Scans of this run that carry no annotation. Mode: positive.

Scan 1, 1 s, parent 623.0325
# strong [above 20% of base peak]
623.0299 540.0053 477.9883 475.9900
# medium [5-20%]
393.9727 558.0180 413.9767 541.0100 455.9858 331.9487

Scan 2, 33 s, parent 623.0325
# strong [above 20% of base peak]
623.0320 540.0068 477.9893 558.0169 475.9930
# medium [5-20%]
415.9752 455.9881 393.9685 413.9763 351.9608

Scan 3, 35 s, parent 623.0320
# strong [above 20% of base peak]
623.0320 540.0056 477.9879 558.0134
# medium [5-20%]
455.9868 475.9956 393.9691 415.9756 413.9747 331.9534

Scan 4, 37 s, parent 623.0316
# strong [above 20% of base peak]
623.0314 540.0058 477.9884 558.0146
# medium [5-20%]
475.9916 393.9655 455.9850 541.0078 415.9730 413.9790

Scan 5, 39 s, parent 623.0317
# strong [above 20% of base peak]
623.0322 540.0053 477.9881 558.0150
# medium [5-20%]
475.9932 393.9699 455.9854 415.9750 413.9763 541.0081

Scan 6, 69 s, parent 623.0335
# strong [above 20% of base peak]
623.0323 540.0070 477.9878 558.0139 393.9679
# medium [5-20%]
475.9951 413.9780 455.9878 415.9732 541.0102

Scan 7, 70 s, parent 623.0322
# strong [above 20% of base peak]
623.0317 540.0061 477.9893 558.0180 475.9921
# medium [5-20%]
455.9890 393.9700 541.0114 331.9524 413.9749

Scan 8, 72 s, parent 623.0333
# strong [above 20% of base peak]
540.0057 623.0327 477.9888 558.0177
# medium [5-20%]
475.9930 455.9898 393.9718 415.9703 331.9559 413.9781

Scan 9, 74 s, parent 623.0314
# strong [above 20% of base peak]
623.0326 540.0049 477.9893 558.0162 455.9853
# medium [5-20%]
393.9724 475.9965 413.9751 541.0082 331.9564

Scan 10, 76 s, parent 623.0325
# strong [above 20% of base peak]
623.0314 540.0057 477.9891 558.0184 475.9931
# medium [5-20%]
393.9708 455.9839 413.9761 415.9673 540.9965

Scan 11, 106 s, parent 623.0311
# strong [above 20% of base peak]
623.0317 540.0045 558.0188 477.9887
# medium [5-20%]
475.9902 393.9696 455.9827 415.9736 413.9759 541.0046

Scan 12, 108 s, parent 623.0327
# strong [above 20% of base peak]
623.0308 540.0076 558.0159 477.9873
# medium [5-20%]
393.9702 475.9926 455.9856 413.9758 415.9693 541.0072

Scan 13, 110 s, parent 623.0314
# strong [above 20% of base peak]
623.0316 540.0056 477.9876 558.0159
# medium [5-20%]
475.9938 393.9691 455.9917 415.9672 413.9771 331.9549

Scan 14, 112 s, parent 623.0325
# strong [above 20% of base peak]
623.0324 540.0063 477.9900 558.0200
# medium [5-20%]
475.9937 393.9678 455.9868 413.9752 541.0051 351.9577

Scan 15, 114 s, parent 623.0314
# strong [above 20% of base peak]
623.0316 540.0065 477.9915 558.0179
# medium [5-20%]
475.9974 455.9887 393.9697 415.9719 351.9620 541.0090

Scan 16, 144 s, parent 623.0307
# strong [above 20% of base peak]
623.0308 540.0072 477.9873 558.0178 393.9709 475.9951
# medium [5-20%]
415.9690 455.9874 541.0087 413.9752

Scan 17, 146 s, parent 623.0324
# strong [above 20% of base peak]
623.0342 540.0062 477.9906 558.0125 475.9962
# medium [5-20%]
455.9864 393.9705 413.9779 415.9730 541.0059

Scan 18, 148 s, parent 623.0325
# strong [above 20% of base peak]
623.0322 540.0048 477.9888 558.0145 475.9925 393.9699
# medium [5-20%]
455.9874 415.9675 331.9541 351.9588

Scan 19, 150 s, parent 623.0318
# strong [above 20% of base peak]
623.0323 540.0056 477.9876 558.0143
# medium [5-20%]
393.9731 475.9947 415.9773 455.9846 331.9527 541.0092

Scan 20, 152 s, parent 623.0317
# strong [above 20% of base peak]
623.0342 540.0067 558.0157 477.9883
# medium [5-20%]
475.9934 393.9707 455.9890 415.9772 413.9766 541.0120

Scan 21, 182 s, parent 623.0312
# strong [above 20% of base peak]
623.0326 540.0034 477.9868 558.0186 475.9955
# medium [5-20%]
415.9730 393.9698 455.9866 413.9803 457.9873

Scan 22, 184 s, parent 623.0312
# strong [above 20% of base peak]
623.0309 540.0046 477.9862 558.0155
# medium [5-20%]
393.9707 455.9869 475.9933 415.9746 413.9767 331.9538

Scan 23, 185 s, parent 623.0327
# strong [above 20% of base peak]
623.0326 540.0041 477.9880
# medium [5-20%]
393.9685 558.0172 475.9940 455.9872 415.9726 541.0107 413.9722

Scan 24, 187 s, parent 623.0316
# strong [above 20% of base peak]
623.0338 540.0064 558.0164 477.9891
# medium [5-20%]
475.9934 415.9737 413.9755 351.9599 393.9662 541.0082

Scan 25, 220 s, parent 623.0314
# strong [above 20% of base peak]
623.0306 540.0067 477.9852 475.9905 558.0166 455.9892
# medium [5-20%]
393.9741 415.9756 331.9535 351.9601

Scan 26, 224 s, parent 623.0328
# strong [above 20% of base peak]
623.0328 540.0056 558.0115 477.9910 455.9854
# medium [5-20%]
393.9707 475.9963 413.9746 415.9753 331.9543

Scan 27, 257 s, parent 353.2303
# strong [above 20% of base peak]
340.0567 322.0468 297.0386 294.0511 325.0343 311.0532
# medium [5-20%]
327.0862 323.0523 353.2316 341.0602

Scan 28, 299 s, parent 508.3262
# strong [above 20% of base peak]
290.1754 291.1786
# medium [5-20%]
272.1639 490.3173
# weak [below 5%]
179.0668 208.0963 209.0763 262.1806 123.0409

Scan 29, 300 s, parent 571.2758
# strong [above 20% of base peak]
373.0935 355.0850 123.0403 267.1191 123.0782
# medium [5-20%]
197.0786 255.1195 374.0977 137.0574 253.1021

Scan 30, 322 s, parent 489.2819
# strong [above 20% of base peak]
290.1747 489.2824
# medium [5-20%]
271.1321 291.1793 209.0793 241.1409 123.0424 255.1194 139.0753 273.1475

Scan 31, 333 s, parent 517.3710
# strong [above 20% of base peak]
517.3719
# medium [5-20%]
123.0428 181.0821 139.0730 237.1088 179.0698 223.0963
# weak [below 5%]
311.1462 251.1243 197.0782

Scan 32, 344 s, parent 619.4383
# strong [above 20% of base peak]
619.4389
# medium [5-20%]
540.0071
# weak [below 5%]
477.9899 475.9948 558.0182 329.1546 415.9699 137.0555 181.0817 617.3134

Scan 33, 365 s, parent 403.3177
# strong [above 20% of base peak]
403.3169
# medium [5-20%]
123.0406 105.0699 109.0661 97.0646 401.3011 255.1179 137.0580 125.0197 197.0812

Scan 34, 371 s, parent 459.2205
# strong [above 20% of base peak]
457.3516 123.0418 255.1216 197.0796 137.0560 269.1356
# medium [5-20%]
253.1042 181.0836 183.0631 329.1550

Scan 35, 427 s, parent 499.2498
# strong [above 20% of base peak]
123.0414 181.0838 255.1198 195.0999 237.1104 209.0790 253.1056 137.0581 197.0777 295.1520

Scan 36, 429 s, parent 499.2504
# strong [above 20% of base peak]
123.0400 181.0816 237.1103 137.0570 195.0979 223.0951 209.0777 179.1026 251.1260 295.1516

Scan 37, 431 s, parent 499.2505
# strong [above 20% of base peak]
123.0415 137.0577 195.0977 181.0807 237.1097 209.0778 235.1303 255.1205 197.0785 121.0616

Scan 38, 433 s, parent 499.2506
# strong [above 20% of base peak]
123.0409 237.1096 195.0996 181.0833 255.1213 209.0772 137.0555 253.1041 223.0946 197.0785

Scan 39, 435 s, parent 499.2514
# strong [above 20% of base peak]
123.0407 181.0827 195.0982 237.1111 255.1204 295.1539 137.0571 235.1315 209.0769 193.0865

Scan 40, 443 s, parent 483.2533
# strong [above 20% of base peak]
123.0408 237.1094 209.0784 295.1505 181.0842 251.1243 221.1136 255.1208 193.0813 121.0625

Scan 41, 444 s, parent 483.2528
# strong [above 20% of base peak]
123.0401 195.0977 483.2550 237.1096 137.0561 295.1532 209.0793 181.0810 353.1911 193.0833

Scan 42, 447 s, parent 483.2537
# strong [above 20% of base peak]
123.0415 181.0831 195.0991 237.1101 483.2582 209.0766 223.0939 121.0627 122.0965 295.1514

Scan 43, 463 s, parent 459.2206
# strong [above 20% of base peak]
457.3535 123.0412 255.1201 137.0568 183.0617
# medium [5-20%]
181.0842 269.1359 197.0782 193.0832 457.2516

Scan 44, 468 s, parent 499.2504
# strong [above 20% of base peak]
123.0405 237.1060 181.0834 195.0973 255.1220 197.0788 223.0936 179.0677 267.1227 209.0791

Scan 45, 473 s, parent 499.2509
# strong [above 20% of base peak]
123.0410 181.0833 237.1075 209.0770 195.0979 255.1212 223.0966 137.0571 253.1049 235.1315

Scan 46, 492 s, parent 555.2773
# strong [above 20% of base peak]
123.0415 181.0827 195.0987 137.0568 237.1121 295.1527 209.0774 251.1253 197.0787 179.0668

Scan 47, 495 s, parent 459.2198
# strong [above 20% of base peak]
457.3493 123.0410 197.0786 255.1194 137.0564 181.0835 183.0603
# medium [5-20%]
223.0948 195.0970 269.1385

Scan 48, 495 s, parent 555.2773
# strong [above 20% of base peak]
123.0405 181.0842 237.1090 137.0553 209.0791 197.0773 193.0847 223.0934 309.1662 239.1236

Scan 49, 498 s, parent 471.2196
# strong [above 20% of base peak]
209.0781 123.0405 181.0807 193.0834 267.1218 197.0770 255.1179 251.0880 469.2428 207.0983

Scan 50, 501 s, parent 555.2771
# strong [above 20% of base peak]
123.0409 181.0828 137.0571 197.0790 235.1302 237.1082 223.0949 253.1048 255.1217 295.1523

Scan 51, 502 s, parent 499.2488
# strong [above 20% of base peak]
255.1196 123.0413 181.0817 237.1079 195.1000 209.0773 295.1493 223.0950 183.0633 197.0793

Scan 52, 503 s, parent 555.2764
# strong [above 20% of base peak]
123.0412 181.0837 237.1085 137.0563 195.0978 255.1190 311.1439 197.0758 179.0670 235.1304

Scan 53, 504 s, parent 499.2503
# strong [above 20% of base peak]
123.0401 181.0831 209.0777 237.1091 255.1219 195.0973 137.0571 295.1500 197.0777 121.0616

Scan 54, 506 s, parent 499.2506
# strong [above 20% of base peak]
123.0408 255.1216 181.0834 209.0780 195.1002 295.1505 237.1099 223.0917 179.1048 197.0770

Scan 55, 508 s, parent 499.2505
# strong [above 20% of base peak]
123.0409 181.0831 237.1084 255.1220 137.0558 177.0863 195.0979 209.0779 193.0832 121.0609

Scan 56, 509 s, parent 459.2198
# strong [above 20% of base peak]
457.3521 123.0405 181.0835 197.0781 137.0566 255.1214 183.0633 269.1345
# medium [5-20%]
195.0995 138.0639

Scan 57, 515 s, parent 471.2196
# strong [above 20% of base peak]
123.0410 209.0774 255.1203 181.0830 137.0572 281.1346 237.1132 223.0943 179.0643 195.1012

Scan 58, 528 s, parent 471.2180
# strong [above 20% of base peak]
209.0777 123.0415 181.0815 223.0940 137.0544 267.1185 251.1240 237.1090 163.0718 193.0808

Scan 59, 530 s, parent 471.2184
# strong [above 20% of base peak]
209.0771 281.1357 181.0816 267.1195 123.0406 223.0938 469.2394 137.0563 195.0993 255.1208

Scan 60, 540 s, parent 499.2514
# strong [above 20% of base peak]
123.0416 237.1098 181.0834 255.1193 251.1237 209.0766 195.0986 179.0678 137.0566 235.1297

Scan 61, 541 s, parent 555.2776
# strong [above 20% of base peak]
123.0423 181.0834 237.1086 295.1515 223.0932 267.1190 193.0826 209.0786 253.1045 179.0678

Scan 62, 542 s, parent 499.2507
# strong [above 20% of base peak]
123.0405 181.0846 237.1095 137.0567 499.2483 195.1001 197.0793 255.1199 193.0853 179.0654

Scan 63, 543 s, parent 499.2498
# strong [above 20% of base peak]
123.0412 181.0841 237.1085 195.0984 197.0758 295.1519 223.0927 193.0833 255.1222 121.0614

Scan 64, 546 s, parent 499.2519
# strong [above 20% of base peak]
181.0831 123.0407 209.0793 195.0999 255.1204 137.0563 223.0931 237.1092 251.1257 193.0820

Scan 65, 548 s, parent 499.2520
# strong [above 20% of base peak]
123.0411 181.0848 195.1002 295.1514 179.0680 237.1091 255.1205 209.0774 223.0951 253.1428

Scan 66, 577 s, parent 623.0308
# strong [above 20% of base peak]
623.0323 540.0064 477.9892 558.0201 475.9903
# medium [5-20%]
393.9725 455.9869 415.9778 413.9772 331.9537

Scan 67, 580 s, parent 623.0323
# strong [above 20% of base peak]
623.0331 540.0059 477.9885 558.0162
# medium [5-20%]
475.9938 393.9679 413.9771 331.9511 415.9735 455.9867

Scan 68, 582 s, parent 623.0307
# strong [above 20% of base peak]
623.0313 540.0067 477.9889 558.0191 475.9953
# medium [5-20%]
455.9829 393.9708 541.0123 413.9767 457.9825

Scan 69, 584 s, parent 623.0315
# strong [above 20% of base peak]
623.0323 540.0067 477.9886 558.0143
# medium [5-20%]
475.9942 413.9739 331.9547 455.9878 393.9691 541.0048

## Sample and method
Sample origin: Knufia tsunedae
Mass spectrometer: impact HD
Preparation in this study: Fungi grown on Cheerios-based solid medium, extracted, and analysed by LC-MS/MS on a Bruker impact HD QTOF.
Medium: Cheerios-based medium
Material: fungal culture extract
Study: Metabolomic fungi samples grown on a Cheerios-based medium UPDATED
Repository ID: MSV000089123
